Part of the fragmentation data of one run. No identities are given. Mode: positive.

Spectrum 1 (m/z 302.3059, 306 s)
80.9456 : 5; 84.9594 : 5; 88.0751 : 14; 98.9888 : 6; 102.0912 : 7; 106.0851 : 6; 161.0033 : 6; 162.9230 : 5; 168.0035 : 7; 182.0024 : 5
230.1041 : 7; 235.9209 : 7; 253.9153 : 7; 258.2775 : 9; 266.8334 : 6; 284.2971 : 11; 285.2957 : 8; 286.9772 : 5; 302.3067 : 100

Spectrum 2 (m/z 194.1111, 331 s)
80.9438 : 6; 95.0488 : 14; 101.9384 : 6; 107.0483 : 63; 109.9637 : 6; 116.0462 : 4; 135.0445 : 100; 136.0452 : 5; 136.9318 : 6; 137.0495 : 5
148.1146 : 6; 166.8668 : 5; 170.9219 : 6; 175.0520 : 5; 192.1714 : 6

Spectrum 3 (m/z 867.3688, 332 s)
90.9771 : 8; 120.0824 : 8; 177.0524 : 6; 197.1276 : 7; 212.0962 : 7; 222.1228 : 7; 226.1079 : 8; 232.9212 : 7; 236.9973 : 8; 376.9135 : 6
389.8642 : 6; 398.8954 : 8; 414.7979 : 7; 437.1752 : 6; 449.2578 : 8; 450.2226 : 6; 453.0711 : 10; 453.1682 : 100; 454.1684 : 22; 455.1880 : 12
466.8946 : 6; 476.8430 : 8; 527.8955 : 6; 530.8071 : 7; 547.8830 : 10; 595.8340 : 10; 647.8999 : 6; 679.1323 : 6; 684.6171 : 6; 704.5105 : 6
717.6497 : 9; 740.8727 : 7; 745.4593 : 9; 808.5907 : 6; 821.0859 : 6; 864.6918 : 6

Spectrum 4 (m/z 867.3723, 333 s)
90.9746 : 6; 104.1067 : 7; 136.0750 : 7; 155.1156 : 6; 159.9651 : 5; 187.1166 : 12; 226.1530 : 5; 226.9495 : 4; 260.0715 : 5; 295.1124 : 6
298.9176 : 5; 313.0063 : 4; 367.8283 : 6; 369.2119 : 6; 413.7478 : 4; 437.1895 : 15; 439.1348 : 5; 441.0097 : 6; 450.9157 : 5; 453.1687 : 100
454.1711 : 23; 455.1689 : 9; 552.7084 : 4; 587.2039 : 5; 625.8219 : 6; 630.6993 : 5; 633.0884 : 7; 652.2224 : 4; 663.3539 : 7; 692.6909 : 5
694.7827 : 4; 714.3586 : 5; 764.6325 : 5; 810.7883 : 5; 835.4705 : 5; 840.1208 : 5

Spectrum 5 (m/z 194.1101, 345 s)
107.0481 : 83; 121.1003 : 10; 132.9701 : 6; 134.8535 : 9; 135.0431 : 100; 136.0440 : 12; 147.0319 : 6

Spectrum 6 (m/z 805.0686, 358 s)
357.2788 : 3; 415.2820 : 100; 416.2849 : 22; 433.2919 : 16; 434.2960 : 3

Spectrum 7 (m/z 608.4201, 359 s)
153.0941 : 11; 161.1299 : 8; 163.1456 : 7; 171.1186 : 6; 176.1489 : 9; 177.1731 : 6; 203.1803 : 6; 213.1608 : 6; 215.0526 : 5; 229.1537 : 6
274.1997 : 6; 298.2642 : 6; 304.2407 : 6; 339.2696 : 6; 352.2182 : 7; 357.2786 : 100; 358.2810 : 26; 359.2833 : 9; 394.7587 : 6; 402.7669 : 6
403.2703 : 7; 412.7790 : 5; 431.2433 : 23; 432.2328 : 6; 437.2578 : 8; 449.2567 : 16; 450.2613 : 5; 467.2613 : 11; 468.2595 : 7; 495.5435 : 5
526.2426 : 5; 531.0436 : 7; 567.1747 : 7; 572.4258 : 7; 590.4025 : 5; 599.4105 : 5

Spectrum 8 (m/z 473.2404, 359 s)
80.9465 : 100; 82.9448 : 35; 99.9855 : 11; 137.1313 : 12; 157.0813 : 11; 197.1298 : 14; 220.9235 : 12; 223.1002 : 11; 228.9835 : 12; 247.1705 : 12
251.0405 : 17; 291.1637 : 13; 300.8971 : 13; 307.1074 : 9; 337.8535 : 10; 347.1282 : 13; 354.9013 : 14; 363.1717 : 9; 374.2088 : 17; 395.2222 : 25
413.2343 : 35; 413.7151 : 12; 415.2757 : 77; 416.2845 : 28; 422.2182 : 9; 429.2807 : 9; 431.2441 : 24; 431.2897 : 10; 432.2454 : 22; 433.2854 : 10
437.2646 : 100; 438.2600 : 30; 438.7153 : 11; 439.2692 : 10; 449.2603 : 61; 455.2704 : 12

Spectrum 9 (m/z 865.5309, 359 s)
80.9471 : 13; 82.9437 : 8; 203.0262 : 5; 216.0581 : 6; 219.1404 : 6; 326.8935 : 5; 337.2738 : 17; 391.8860 : 6; 392.8935 : 6; 422.8843 : 5
434.2907 : 6; 437.2664 : 51; 449.2600 : 8; 473.2413 : 100; 474.2483 : 38; 474.7597 : 5; 475.2369 : 59; 476.2444 : 25; 478.0597 : 4; 478.2805 : 8
479.2246 : 6; 591.5912 : 6; 609.5751 : 5; 616.8473 : 6; 617.2653 : 5; 622.0527 : 6; 624.0042 : 5; 646.8464 : 6; 652.0069 : 6; 747.8100 : 6
749.4213 : 5; 749.8152 : 4; 825.5555 : 7; 827.6567 : 5; 836.5952 : 5; 847.1662 : 7

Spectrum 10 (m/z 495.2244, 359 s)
80.9504 : 11; 124.9922 : 8; 184.0717 : 18; 198.8903 : 6; 250.1495 : 11; 268.2154 : 9; 327.1172 : 12; 328.6671 : 8; 338.0727 : 9; 341.1449 : 5
353.0923 : 6; 358.2906 : 12; 407.1783 : 7; 416.2822 : 9; 431.2412 : 6; 435.2502 : 5; 437.2007 : 7; 437.2603 : 100; 438.2698 : 30; 439.3915 : 5
440.2673 : 8; 449.2616 : 15; 450.2581 : 7; 454.2155 : 5; 493.2749 : 7; 495.2256 : 22

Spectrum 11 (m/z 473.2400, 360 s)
80.9474 : 83; 82.9439 : 27; 83.0600 : 12; 114.0904 : 13; 162.0049 : 7; 180.9281 : 11; 192.9607 : 7; 251.0388 : 10; 262.9160 : 7; 312.3263 : 8
337.2241 : 10; 337.2830 : 8; 347.2170 : 8; 363.1726 : 7; 381.2339 : 5; 395.2338 : 9; 412.4226 : 10; 413.2296 : 20; 415.2818 : 68; 416.2879 : 6
419.0058 : 9; 429.2209 : 10; 432.2590 : 10; 433.2908 : 18; 437.2585 : 100; 438.2694 : 25; 439.2628 : 9; 440.7701 : 18; 445.2452 : 10; 447.2391 : 6
448.2496 : 15; 449.2582 : 36; 450.2512 : 16; 467.2632 : 7; 470.2303 : 9

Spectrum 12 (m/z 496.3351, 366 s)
82.9457 : 5; 90.9722 : 10; 116.9062 : 4; 120.0065 : 4; 125.0073 : 10; 177.0504 : 4; 184.0728 : 100; 200.9557 : 5; 220.9420 : 9; 231.0479 : 3
236.9203 : 4; 242.0172 : 6; 313.2690 : 4; 383.9032 : 5; 422.8108 : 5; 437.2037 : 8; 437.2600 : 14; 457.2549 : 5; 493.2328 : 9; 493.2854 : 5
496.3380 : 7

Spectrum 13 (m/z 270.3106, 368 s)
93.0669 : 48; 102.1295 : 70; 118.9247 : 51; 186.2148 : 82; 187.2264 : 100; 226.2520 : 45; 243.0690 : 40

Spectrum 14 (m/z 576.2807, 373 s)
87.0988 : 13; 104.1067 : 56; 140.0645 : 10; 153.0908 : 8; 158.9612 : 8; 164.9942 : 8; 186.9939 : 8; 225.8825 : 11; 251.1572 : 8; 255.0018 : 8
262.9362 : 12; 278.9569 : 9; 304.9113 : 9; 313.2720 : 7; 314.2610 : 13; 332.3094 : 8; 333.0247 : 9; 345.1251 : 7; 353.6931 : 6; 368.8786 : 12
370.9551 : 6; 373.1705 : 8; 415.2265 : 6; 420.8128 : 11; 437.2042 : 7; 455.2081 : 5; 459.2466 : 100; 460.2482 : 12; 461.2519 : 15; 518.3215 : 46
519.6194 : 9; 562.3640 : 7; 572.4781 : 10; 573.4708 : 37

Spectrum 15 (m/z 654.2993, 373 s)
90.9741 : 5; 104.1065 : 50; 105.1098 : 12; 112.0478 : 5; 118.9134 : 5; 239.1696 : 10; 249.0094 : 6; 250.0102 : 6; 253.1917 : 5; 262.9183 : 5
313.2760 : 23; 313.3594 : 5; 314.0190 : 6; 317.2114 : 9; 335.3973 : 6; 336.9261 : 7; 346.8384 : 7; 368.0406 : 4; 393.1880 : 7; 430.2019 : 5
437.1925 : 7; 438.1904 : 5; 439.2308 : 4; 450.9305 : 5; 459.2498 : 100; 460.2517 : 11; 461.2487 : 5; 485.1331 : 4; 500.7391 : 7; 506.1278 : 8
511.4884 : 5; 518.3243 : 38; 519.3267 : 25; 519.4541 : 4; 591.2710 : 8; 651.4372 : 6

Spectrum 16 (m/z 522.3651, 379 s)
104.1078 : 57; 121.0993 : 7; 128.9543 : 34; 167.9781 : 8; 184.0454 : 9; 184.0717 : 100; 184.8861 : 5; 184.9806 : 12; 190.0477 : 6; 194.9369 : 9
251.1360 : 9; 252.8804 : 8; 258.1175 : 11; 258.9112 : 8; 275.2376 : 10; 290.9262 : 12; 299.0466 : 8; 314.2803 : 19; 315.1935 : 7; 339.2907 : 8
370.2190 : 8; 373.2288 : 7; 383.0094 : 10; 418.8242 : 7; 459.2576 : 6; 463.2207 : 21; 501.0268 : 9; 504.3249 : 7; 505.3672 : 6; 519.8542 : 15
520.2654 : 7; 520.3195 : 9; 520.3978 : 7

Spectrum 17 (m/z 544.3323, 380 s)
86.0955 : 10; 90.0652 : 13; 90.9747 : 9; 110.1057 : 8; 111.0816 : 8; 115.0750 : 9; 116.0315 : 9; 122.9473 : 8; 146.9798 : 7; 157.9902 : 8
175.0356 : 10; 177.0468 : 9; 184.8930 : 6; 204.0581 : 7; 208.0620 : 10; 208.1665 : 9; 226.9519 : 6; 246.8723 : 6; 249.1195 : 7; 255.0456 : 8
279.2588 : 8; 339.2752 : 9; 340.2961 : 8; 341.2068 : 7; 380.3203 : 10; 382.3369 : 10; 383.3451 : 9; 419.2846 : 7; 442.9048 : 6; 485.2636 : 100
486.2625 : 11; 487.2640 : 7; 503.2057 : 5; 542.3470 : 7

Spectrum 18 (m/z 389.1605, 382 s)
91.0519 : 17; 97.0667 : 12; 127.1471 : 11; 132.9860 : 8; 135.0052 : 11; 167.9938 : 13; 171.0484 : 10; 184.8916 : 25; 211.0272 : 30; 218.9240 : 15
219.9538 : 7; 228.1610 : 8; 229.0360 : 62; 230.0393 : 16; 247.0441 : 100; 248.0409 : 39; 249.0412 : 16; 253.0721 : 9; 269.0389 : 19; 271.0540 : 6
287.0528 : 42; 288.0575 : 34; 292.1773 : 9; 305.0606 : 32; 307.0514 : 9; 312.1279 : 13; 323.0751 : 43; 324.0771 : 22; 325.3405 : 9; 332.1371 : 9
341.2036 : 11; 355.2726 : 6; 387.0785 : 10

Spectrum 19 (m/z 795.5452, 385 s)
104.1031 : 10; 120.0037 : 10; 128.9528 : 12; 158.9628 : 12; 169.0705 : 9; 175.0318 : 8; 184.0731 : 43; 200.9493 : 18; 226.9538 : 8; 322.7824 : 10
329.1514 : 7; 337.9670 : 12; 344.8586 : 9; 345.7727 : 10; 378.9044 : 9; 396.8790 : 7; 409.1085 : 8; 444.9910 : 10; 451.3455 : 8; 458.7787 : 8
458.8669 : 11; 541.1834 : 8; 548.7794 : 7; 550.2076 : 9; 556.8787 : 13; 612.5726 : 22; 613.0291 : 8; 642.2304 : 8; 655.0940 : 8; 656.5737 : 7
661.0208 : 8; 737.5466 : 7; 756.8110 : 10; 791.6133 : 18; 793.5084 : 8; 795.5470 : 100

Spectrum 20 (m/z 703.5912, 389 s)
90.9752 : 6; 128.9505 : 4; 162.0734 : 4; 184.0759 : 100; 203.1118 : 6; 216.9277 : 6; 226.9505 : 34; 226.9793 : 4; 227.0271 : 4; 236.9358 : 4
252.8752 : 5; 294.8663 : 6; 320.8341 : 4; 336.9397 : 4; 361.1367 : 5; 364.3337 : 6; 365.1332 : 13; 365.6705 : 7; 366.1405 : 4; 367.1400 : 4
377.2467 : 3; 391.2300 : 4; 400.8845 : 5; 403.0732 : 3; 434.2009 : 7; 437.2193 : 4; 505.2497 : 5; 528.7970 : 3; 598.3650 : 4; 605.5569 : 4
667.0245 : 3; 700.9806 : 4

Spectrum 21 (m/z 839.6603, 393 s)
86.0971 : 8; 138.0508 : 11; 146.9818 : 18; 158.9626 : 16; 184.0752 : 100; 185.0762 : 9; 226.9506 : 19; 228.9527 : 9; 248.0633 : 9; 264.2707 : 9
268.9539 : 10; 293.1060 : 10; 294.8706 : 10; 368.8799 : 9; 404.7496 : 9; 430.8860 : 11; 430.9165 : 20; 465.8662 : 14; 471.2793 : 9; 577.5264 : 10
614.6262 : 18; 653.5909 : 10; 654.6093 : 43; 655.6261 : 12; 656.5945 : 56; 657.5993 : 13; 658.6014 : 13; 696.5784 : 12; 715.8511 : 12; 725.0560 : 11
778.6025 : 35; 779.6093 : 22; 780.5863 : 60; 781.5966 : 22; 837.6808 : 19; 839.6653 : 59

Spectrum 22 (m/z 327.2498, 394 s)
132.0513 : 14; 177.0218 : 10; 186.2203 : 6; 202.9047 : 10; 212.0291 : 10; 233.0314 : 5; 239.9843 : 7; 243.0130 : 10; 259.1334 : 11; 327.2496 : 100

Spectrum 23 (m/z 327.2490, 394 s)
84.9604 : 11; 99.1022 : 15; 120.9909 : 15; 268.2633 : 9; 287.3081 : 7; 300.1315 : 11; 327.2523 : 100

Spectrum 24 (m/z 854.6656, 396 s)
86.0966 : 10; 90.9762 : 10; 126.0522 : 7; 146.9844 : 14; 168.0670 : 8; 184.0749 : 12; 186.0821 : 10; 204.0866 : 20; 242.9443 : 8; 264.2698 : 17
280.2955 : 13; 292.3050 : 10; 305.9747 : 15; 310.9273 : 15; 378.8242 : 8; 378.9195 : 13; 521.0757 : 8; 582.8726 : 8; 648.6241 : 7; 668.5936 : 23
670.6136 : 96; 671.6107 : 63; 672.6128 : 14; 676.6504 : 8; 730.8500 : 7; 792.5785 : 14; 793.5992 : 20; 794.6083 : 100; 795.6047 : 58; 796.6009 : 18
796.6632 : 7; 797.6284 : 12; 851.6693 : 13; 852.5320 : 9; 852.6749 : 11; 854.6766 : 47

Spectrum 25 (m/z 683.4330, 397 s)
155.0677 : 10; 162.9403 : 7; 226.9599 : 11; 261.1440 : 11; 264.2697 : 9; 271.1645 : 7; 304.8100 : 5; 305.0484 : 10; 345.2304 : 8; 350.1519 : 7
373.2980 : 6; 384.8383 : 7; 396.7913 : 8; 408.9424 : 4; 410.9005 : 6; 430.3701 : 11; 457.8413 : 5; 481.3987 : 8; 485.2490 : 5; 487.2363 : 7
487.2752 : 13; 488.2943 : 7; 514.9585 : 6; 524.8287 : 8; 530.7734 : 9; 575.1750 : 8; 623.0284 : 8; 683.4366 : 100

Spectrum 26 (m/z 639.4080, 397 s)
80.9483 : 5; 90.9742 : 4; 120.9875 : 5; 153.1210 : 4; 158.9637 : 3; 175.0403 : 5; 184.0777 : 14; 200.9428 : 11; 202.9903 : 6; 228.9464 : 4
242.9429 : 6; 256.9336 : 4; 264.9219 : 3; 283.1830 : 3; 295.9143 : 5; 306.9102 : 7; 309.1951 : 4; 311.0092 : 4; 311.2721 : 3; 336.1406 : 5
375.1918 : 3; 421.2611 : 4; 422.7426 : 4; 423.2618 : 9; 459.0688 : 6; 488.1589 : 3; 505.2772 : 3; 557.1488 : 3; 569.0983 : 4; 569.3143 : 5
579.1284 : 5; 589.3510 : 3; 593.0157 : 3; 599.8636 : 3; 606.4789 : 4; 639.4099 : 100

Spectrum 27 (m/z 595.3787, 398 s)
80.9451 : 7; 156.9722 : 5; 184.8530 : 8; 184.8906 : 18; 190.9278 : 7; 200.9571 : 7; 232.1136 : 6; 233.9338 : 5; 252.8754 : 14; 259.0516 : 7
264.2659 : 7; 278.2135 : 9; 283.2678 : 6; 295.0947 : 7; 298.9140 : 7; 313.8252 : 9; 320.8644 : 12; 321.8647 : 8; 326.8999 : 5; 340.3395 : 8
340.3741 : 10; 344.9665 : 6; 345.0266 : 4; 352.9153 : 5; 356.2078 : 5; 392.9899 : 6; 459.2750 : 5; 539.1182 : 7; 591.3699 : 8; 592.5832 : 5
595.3787 : 100

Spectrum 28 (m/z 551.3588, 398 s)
82.9473 : 13; 90.9758 : 10; 129.9588 : 9; 140.0685 : 11; 169.0014 : 9; 184.0649 : 7; 184.8921 : 19; 219.0443 : 9; 224.9675 : 8; 230.8998 : 5
238.2516 : 7; 239.2394 : 7; 249.2411 : 5; 263.1104 : 6; 267.1208 : 5; 269.2119 : 8; 280.9030 : 7; 282.0314 : 7; 287.1511 : 9; 345.2352 : 5
346.9749 : 7; 350.7906 : 13; 351.2591 : 10; 488.1083 : 5; 530.3289 : 8; 551.3514 : 100

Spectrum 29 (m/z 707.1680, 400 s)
90.9774 : 5; 98.9797 : 5; 107.0858 : 7; 127.1462 : 6; 159.9679 : 4; 184.0722 : 100; 185.0761 : 15; 226.9493 : 10; 264.2721 : 4; 281.2209 : 6
285.0718 : 4; 291.2368 : 5; 300.8868 : 4; 302.9682 : 5; 320.8720 : 6; 326.8889 : 4; 340.3095 : 5; 355.1716 : 4; 362.8518 : 5; 368.8784 : 4
379.9115 : 9; 425.3767 : 5; 432.8570 : 4; 436.8707 : 10; 458.2396 : 4; 458.9629 : 4; 462.8130 : 4; 468.2079 : 4; 504.7374 : 5; 505.2542 : 4
507.3229 : 4; 565.5721 : 4; 621.1017 : 6; 703.5842 : 7; 704.5194 : 4; 707.1685 : 87

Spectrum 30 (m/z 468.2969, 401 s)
98.9786 : 100; 184.2051 : 58; 184.8841 : 64; 200.9501 : 84; 226.1795 : 43; 262.9027 : 56; 264.2631 : 48; 279.1747 : 74; 282.1225 : 48; 302.8682 : 56
314.1037 : 58; 315.0243 : 56; 329.8339 : 39; 338.1614 : 49; 352.4040 : 47; 357.1286 : 27; 367.1725 : 34; 378.1942 : 44; 413.1513 : 39; 413.3094 : 34
465.4148 : 40; 466.4433 : 42; 468.3019 : 100

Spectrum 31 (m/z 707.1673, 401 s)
104.1056 : 5; 146.9798 : 4; 158.9630 : 9; 166.1747 : 5; 184.0723 : 100; 185.0739 : 10; 200.8860 : 4; 200.9506 : 7; 216.9412 : 4; 226.9500 : 12
228.9554 : 5; 252.8708 : 4; 255.1414 : 6; 264.9099 : 6; 281.1244 : 4; 288.0016 : 5; 291.1543 : 4; 300.8913 : 4; 305.1740 : 5; 306.9148 : 4
309.0165 : 5; 310.9206 : 4; 357.2034 : 4; 358.3212 : 5; 388.7544 : 6; 432.8209 : 4; 436.8645 : 5; 493.3537 : 6; 507.3733 : 4; 513.2868 : 6
524.8280 : 4; 569.2659 : 4; 572.8565 : 4; 584.0160 : 4; 703.4506 : 4; 707.1691 : 66

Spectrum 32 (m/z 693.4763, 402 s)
89.0587 : 6; 126.0551 : 7; 216.0180 : 7; 216.9246 : 9; 220.1747 : 6; 226.8769 : 6; 226.9501 : 5; 243.9261 : 5; 249.1471 : 10; 272.9437 : 5
282.2821 : 6; 283.2804 : 5; 292.8741 : 4; 295.9407 : 6; 302.8037 : 5; 305.1414 : 7; 310.3149 : 5; 312.3005 : 7; 320.8722 : 5; 331.9888 : 5
340.3362 : 7; 352.8242 : 7; 362.9266 : 7; 378.9488 : 6; 394.8057 : 5; 400.9063 : 5; 420.9048 : 5; 437.2137 : 5; 440.2872 : 4; 442.8896 : 8
484.8796 : 5; 551.5014 : 6; 624.3396 : 6; 689.5710 : 9; 689.6134 : 7; 693.4727 : 100

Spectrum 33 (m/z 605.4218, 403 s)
158.9612 : 6; 162.9048 : 7; 183.0618 : 11; 200.9515 : 46; 214.7600 : 4; 252.8737 : 5; 264.2649 : 6; 284.3191 : 7; 300.8963 : 6; 308.1262 : 5
310.9234 : 4; 314.8722 : 11; 326.9223 : 5; 331.1888 : 4; 336.9292 : 6; 337.0536 : 6; 346.7847 : 7; 373.1942 : 11; 378.9106 : 7; 380.2509 : 6
380.7857 : 7; 406.7130 : 5; 417.2389 : 8; 431.2697 : 8; 434.0147 : 5; 441.7660 : 8; 488.3028 : 5; 564.5082 : 6; 589.1248 : 6; 602.4106 : 5
603.3466 : 5; 603.3945 : 8; 603.4576 : 5; 605.4247 : 100

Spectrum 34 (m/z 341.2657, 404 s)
82.0739 : 5; 111.0829 : 7; 115.0926 : 11; 126.0966 : 9; 150.1363 : 11; 184.0707 : 6; 184.1656 : 9; 184.8903 : 6; 197.1334 : 11; 206.1218 : 5
235.1304 : 10; 297.3292 : 7; 298.2661 : 6; 339.3417 : 11; 341.2686 : 100

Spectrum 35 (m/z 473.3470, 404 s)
90.9776 : 8; 135.0005 : 9; 184.8910 : 8; 193.0796 : 4; 200.9511 : 25; 242.1165 : 5; 289.0889 : 7; 380.1745 : 3; 437.2495 : 5; 471.3412 : 5
473.3456 : 100

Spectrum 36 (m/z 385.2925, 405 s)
147.1217 : 9; 184.0739 : 7; 206.2367 : 6; 261.1232 : 8; 305.1884 : 8; 332.0824 : 9; 339.9302 : 6; 340.2128 : 8; 356.3300 : 7; 383.2722 : 5
385.2946 : 100

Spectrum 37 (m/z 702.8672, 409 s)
86.0937 : 3; 90.9741 : 6; 158.9642 : 20; 159.9624 : 4; 164.0130 : 6; 184.0728 : 100; 185.0748 : 11; 226.9510 : 95; 227.7788 : 4; 294.8694 : 4
294.9335 : 3; 311.0621 : 4; 319.1263 : 5; 336.2290 : 3; 338.0951 : 3; 355.8943 : 3; 359.2173 : 5; 362.8456 : 4; 362.9258 : 12; 363.9255 : 3
385.3130 : 4; 415.2947 : 6; 421.7981 : 6; 436.8760 : 5; 499.1556 : 5; 499.8369 : 4; 529.0099 : 3; 565.3922 : 4; 565.4177 : 4; 565.5469 : 4
566.5586 : 4; 566.7977 : 4; 605.5430 : 3; 610.7810 : 3; 659.2444 : 3; 699.4533 : 7

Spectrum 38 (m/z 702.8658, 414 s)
86.0951 : 4; 90.9763 : 11; 104.1089 : 6; 148.9522 : 4; 158.9649 : 17; 184.0731 : 54; 200.9506 : 5; 225.1298 : 3; 226.8746 : 6; 226.9509 : 100
266.8633 : 3; 285.0120 : 3; 303.9087 : 5; 326.3700 : 4; 353.2798 : 5; 359.9024 : 3; 402.3701 : 5; 430.9208 : 3; 498.8359 : 5; 565.5460 : 4
619.1921 : 3; 625.0529 : 3; 633.2292 : 3; 675.9136 : 4; 700.4568 : 5

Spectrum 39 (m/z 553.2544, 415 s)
86.1065 : 3; 90.9827 : 4; 111.1145 : 2; 128.9521 : 3; 137.0713 : 3; 158.0614 : 2; 158.9614 : 2; 173.0162 : 3; 195.0877 : 3; 198.9912 : 3
226.9509 : 5; 229.0771 : 2; 254.9445 : 2; 391.1941 : 3; 403.2021 : 3; 418.2430 : 2; 419.1534 : 3; 419.1739 : 4; 420.2027 : 3; 433.9741 : 2
454.3178 : 3; 468.9945 : 2; 506.4946 : 4; 515.2126 : 3; 532.5449 : 2; 538.3745 : 2; 550.6276 : 18; 550.9616 : 3; 551.2811 : 2; 551.3849 : 2
551.5303 : 2; 551.6213 : 6; 553.2552 : 100

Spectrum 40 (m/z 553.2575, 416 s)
90.9757 : 15; 123.0372 : 9; 128.9537 : 9; 158.9684 : 19; 184.8902 : 6; 211.0909 : 4; 213.0080 : 11; 216.9219 : 16; 225.1259 : 7; 258.2741 : 8
284.8189 : 5; 295.1617 : 7; 295.2733 : 5; 297.2159 : 7; 298.3471 : 7; 315.1259 : 6; 333.1612 : 6; 352.2804 : 8; 359.9341 : 8; 419.1729 : 12
420.1960 : 9; 425.2898 : 5; 437.2716 : 7; 448.4767 : 7; 488.2884 : 5; 508.3913 : 7; 509.3682 : 10; 511.2197 : 6; 534.5611 : 4; 550.6239 : 46
551.2036 : 8; 551.3029 : 6; 551.3409 : 7; 551.6335 : 18; 553.2606 : 100

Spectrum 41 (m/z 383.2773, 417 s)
80.9494 : 7; 86.0967 : 6; 107.0818 : 5; 167.1013 : 7; 177.0520 : 5; 177.0862 : 5; 180.9238 : 9; 207.1699 : 3; 277.2210 : 8; 323.0419 : 6
328.0266 : 5; 379.3762 : 4; 381.3273 : 4; 383.2738 : 100

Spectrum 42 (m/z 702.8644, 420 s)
90.9758 : 9; 158.9637 : 26; 184.0729 : 22; 200.9519 : 3; 226.9506 : 100; 227.9510 : 6; 294.8569 : 4; 294.9423 : 7; 362.9283 : 8; 430.9169 : 6
436.8936 : 3

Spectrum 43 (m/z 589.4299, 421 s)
80.9487 : 12; 90.9776 : 8; 95.0875 : 9; 135.0025 : 8; 158.9603 : 14; 184.8915 : 16; 216.9293 : 9; 226.9539 : 6; 227.9589 : 6; 250.1767 : 6
252.8767 : 12; 268.8747 : 6; 301.9811 : 7; 302.8506 : 7; 312.3342 : 11; 314.1089 : 6; 319.0623 : 7; 319.2231 : 6; 320.8635 : 8; 336.9236 : 7
359.1110 : 7; 421.1696 : 8; 431.2576 : 7; 431.3245 : 7; 446.3772 : 6; 477.8035 : 5; 518.3041 : 8; 519.3850 : 10; 542.4809 : 8; 551.3509 : 8
586.5983 : 8; 587.0448 : 9; 587.1840 : 8; 587.4245 : 8; 587.5547 : 54; 589.4286 : 100

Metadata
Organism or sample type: Cutibacterium acnes
MS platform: maXis
Sample: material: bacterial culture; medium: fecal culture medium with bile salts; time: 72 h anaerobic incubation; extract: methanol; method: polar C18 reverse phase, positive ESI, maXis Q-ToF; strain: Propionibacterium acnes HL027PA1
Project: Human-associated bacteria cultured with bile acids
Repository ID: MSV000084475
